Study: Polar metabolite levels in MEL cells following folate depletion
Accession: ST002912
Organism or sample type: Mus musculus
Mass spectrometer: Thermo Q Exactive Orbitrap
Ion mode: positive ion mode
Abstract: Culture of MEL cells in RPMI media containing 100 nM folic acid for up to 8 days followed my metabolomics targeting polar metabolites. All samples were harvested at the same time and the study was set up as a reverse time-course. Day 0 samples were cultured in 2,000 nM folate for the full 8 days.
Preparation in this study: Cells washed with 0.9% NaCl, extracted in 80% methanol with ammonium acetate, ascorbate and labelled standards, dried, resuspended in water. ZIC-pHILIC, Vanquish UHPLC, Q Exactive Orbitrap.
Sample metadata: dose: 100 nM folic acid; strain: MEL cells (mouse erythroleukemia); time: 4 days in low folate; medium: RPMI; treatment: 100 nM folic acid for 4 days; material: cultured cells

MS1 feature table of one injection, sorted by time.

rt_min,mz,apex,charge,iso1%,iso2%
19.71,428.822,2.0e5,-,-,-
19.71,590.779,2.0e5,-,-,-
19.71,244.883,2.0e5,-,-,-
19.71,156.945,1.9e5,-,-,-
19.71,466.778,1.8e5,-,-,-
19.71,72.081,1.7e5,-,-,-
19.71,238.891,1.5e5,-,-,-
19.71,164.897,1.4e5,-,-,-
19.71,628.734,1.1e5,-,-,-
19.71,612.760,1.1e5,-,-,-
19.71,222.917,1.1e5,-,-,-
19.71,390.801,8.5e4,-,-,-
19.71,566.733,8.1e4,-,-,-
19.71,766.644,6.5e4,-,-,-
19.71,168.138,6.4e4,-,-,-
19.71,244.190,6.1e4,-,-,-
19.71,304.862,6.1e4,-,-,-
19.71,185.165,5.7e4,-,-,-
19.71,528.714,5.6e4,-,-,-
19.71,240.885,5.3e4,-,-,-
19.71,344.839,5.4e5,1,2,19
19.71,460.745,1.1e5,-,-,-
19.71,446.768,5.6e4,-,-,-
19.73,243.980,2.1e5,-,-,-
19.73,384.793,2.0e5,1,2,-
19.73,156.042,1.4e5,-,-,-
19.73,528.779,1.4e5,-,-,-
19.73,339.264,1.2e5,1,20,-
19.73,504.734,1.2e5,-,-,-
19.73,198.923,1.0e5,-,-,-
19.73,406.840,8.8e4,-,-,-
19.73,506.796,8.1e4,-,-,-
19.73,215.223,7.1e4,-,-,-
19.73,506.732,5.6e4,-,-,-
19.76,124.087,3.5e5,-,-,-
19.78,338.805,6.9e5,1,2,27
19.78,382.795,6.7e5,-,-,-
19.78,322.857,3.9e5,-,-,-
19.78,420.751,3.1e5,-,-,-
19.78,444.796,2.8e5,1,4,27
19.78,482.752,1.9e5,1,6,35
19.78,544.752,1.7e5,-,-,-
19.78,422.814,1.6e5,-,-,-
19.78,542.690,1.3e5,-,-,-
19.78,302.809,1.2e5,-,-,-
19.78,520.708,1.2e5,-,-,-
19.78,422.749,1.1e5,-,-,-
19.78,476.718,9.0e4,-,-,-
19.78,320.836,8.9e4,-,-,-
19.78,324.855,7.9e4,-,-,-
19.78,316.814,7.0e4,-,-,-
19.78,546.750,5.6e4,-,-,-
19.78,478.716,5.5e4,-,-,-
19.80,177.878,4.1e5,-,-,-
19.80,176.883,2.4e5,-,-,-
19.80,606.752,2.1e5,-,-,-
19.80,72.081,2.0e5,-,-,-
19.80,143.039,1.9e5,-,-,-
19.80,160.908,1.7e5,-,-,-
19.80,160.895,1.7e5,-,-,-
19.80,162.905,1.7e5,-,-,-
19.80,644.708,1.7e5,-,-,-
19.80,178.879,1.4e5,-,-,-
19.80,582.707,1.1e5,-,-,-
19.80,234.869,1.0e5,-,-,-
19.80,178.903,9.7e4,-,-,-
19.80,558.663,9.7e4,-,-,-
19.80,176.938,7.6e4,-,-,-
19.80,524.768,6.9e4,-,-,-
19.80,144.065,6.2e4,-,-,-
19.83,460.770,5.2e5,-,-,-
19.83,176.867,3.1e5,-,-,-
19.83,400.767,3.1e5,-,-,-
19.83,356.777,3.1e5,-,-,-
19.85,84.044,1.2e5,-,-,-
19.93,194.877,3.2e5,-,-,-
19.93,75.100,2.1e5,-,-,-
19.93,140.917,2.0e5,-,-,-
19.93,250.843,1.9e5,-,-,-
19.93,160.894,1.2e5,-,-,-
19.93,176.811,1.0e5,-,-,-
19.93,87.092,9.6e4,-,-,-
19.93,220.864,5.8e4,-,-,-
19.93,537.712,5.4e4,-,-,-
19.95,492.691,1.0e5,-,-,-
19.95,160.909,9.4e4,-,-,-
19.95,98.926,8.8e4,-,-,-
19.95,374.749,8.3e4,-,-,-
19.95,500.702,6.2e4,-,-,-
19.95,342.827,5.9e4,-,-,-
19.95,536.682,1.9e5,-,-,-
19.97,576.700,7.5e5,-,-,-
19.97,250.051,6.7e5,-,-,-
19.97,676.655,5.8e5,1,18,60
19.97,514.700,5.2e5,1,11,56
19.97,622.726,5.1e5,-,-,-
19.97,538.744,4.7e5,1,7,47
19.97,560.726,4.2e5,-,-,-
19.97,660.682,3.9e5,-,-,-
19.97,436.725,3.4e5,-,-,-
19.97,498.726,3.3e5,-,-,-
19.97,452.699,3.3e5,1,10,55
19.97,318.783,3.2e5,-,-,-
19.97,776.611,2.9e5,1,21,59
19.97,614.655,2.9e5,-,-,-
19.97,336.810,2.5e5,-,-,-
19.97,552.656,2.5e5,-,-,-
19.97,238.875,2.3e5,-,-,-
19.97,462.768,2.3e5,-,-,-
19.97,624.724,2.2e5,-,-,-
19.97,760.637,2.1e5,-,-,-
19.97,598.681,1.9e5,-,-,-
19.97,662.680,1.8e5,-,-,-
19.97,280.827,1.7e5,-,-,-
19.97,698.636,1.6e5,-,-,-
19.97,574.636,1.6e5,-,-,-
19.97,438.723,1.5e5,-,-,-
19.97,480.740,1.5e5,1,6,-
19.97,500.723,1.5e5,-,-,-
19.97,762.636,1.4e5,-,-,-
19.97,876.568,1.4e5,-,-,-
19.97,814.567,1.4e5,-,-,-
19.97,508.665,1.3e5,-,-,-
19.97,418.740,1.3e5,-,-,-
19.97,816.566,1.3e5,-,-,-
19.97,652.611,1.2e5,-,-,-
19.97,600.679,1.1e5,-,-,-
19.97,538.680,1.1e5,-,-,-
19.97,299.816,1.1e5,-,-,-
19.97,178.865,1.1e5,-,-,-
19.97,898.549,1.0e5,-,-,-
19.97,636.637,1.0e5,-,-,-
19.97,178.867,1.0e5,-,-,-
19.97,800.591,9.6e4,-,-,-
19.97,680.653,9.5e4,-,-,-
19.97,740.655,9.4e4,-,-,-
19.97,592.608,9.0e4,-,-,-
19.97,332.162,8.7e4,-,-,-
19.97,277.094,8.6e4,-,-,-
19.97,256.863,8.0e4,-,-,-
19.97,838.611,8.0e4,-,-,-
19.97,510.663,7.2e4,-,-,-
19.97,645.654,7.2e4,-,-,-
19.97,780.609,6.9e4,-,-,-
19.97,668.668,6.5e4,-,-,-
19.97,782.617,6.3e4,-,-,-
19.97,669.668,6.3e4,-,-,-
19.97,862.590,6.2e4,-,-,-
19.97,900.546,6.1e4,-,-,-
19.97,582.271,5.7e4,-,-,-
19.98,254.865,3.2e5,-,-,-
19.98,522.770,2.0e5,-,-,-
19.98,380.783,1.7e5,-,-,-
19.98,418.756,1.2e5,-,-,-
19.98,429.239,8.9e4,1,41,-
19.98,494.690,7.3e4,-,-,-
19.98,518.696,6.1e4,-,-,-
20.00,578.698,3.1e5,1,18,22
20.00,562.724,2.2e5,-,-,-
20.00,714.611,2.0e5,-,-,-
20.00,616.653,1.9e5,-,-,-
20.00,236.838,1.8e5,-,-,-
20.00,738.655,1.7e5,-,-,-
20.00,798.593,1.7e5,-,-,-
20.00,554.653,1.5e5,-,-,-
20.00,590.611,1.3e5,-,-,-
20.00,716.609,1.3e5,-,-,-
20.00,642.696,1.2e5,-,-,-
20.00,588.690,9.6e4,-,-,-
20.00,654.609,9.4e4,-,-,-
20.00,878.566,9.3e4,-,-,-
20.00,736.593,9.1e4,-,-,-
20.00,752.567,9.1e4,-,-,-
20.00,860.592,7.9e4,-,-,-
20.00,914.524,7.6e4,-,-,-
20.00,836.548,7.5e4,-,-,-
20.00,818.565,7.3e4,-,-,-
20.00,558.663,7.3e4,-,-,-
20.00,754.565,6.7e4,-,-,-
20.00,722.681,5.6e4,-,-,-
20.00,619.688,5.5e4,-,-,-
20.02,172.919,2.7e5,-,-,-
20.02,94.933,8.4e4,-,-,-
20.02,852.522,7.4e4,-,-,-
20.02,577.700,6.3e4,-,-,-
20.02,545.700,6.0e4,-,-,-
20.05,332.788,1.1e5,-,-,-
20.05,174.917,7.0e4,-,-,-
20.05,216.909,6.9e4,-,-,-
20.05,840.610,6.1e4,-,-,-
20.10,198.898,2.9e5,-,-,-
20.10,252.048,6.4e4,-,-,-
20.12,232.040,9.0e4,-,-,-
20.12,178.865,6.9e4,-,-,-
20.12,280.844,6.6e4,-,-,-
20.14,176.883,1.8e5,-,-,-
20.14,176.811,5.6e4,-,-,-
20.24,156.945,6.5e4,-,-,-
20.27,250.896,5.3e4,-,-,-
20.54,322.832,6.5e4,-,-,-
20.62,266.865,1.2e5,-,-,-
20.62,306.858,5.6e4,-,-,-
20.85,84.044,1.4e5,-,-,-
20.85,85.076,5.8e4,-,-,-
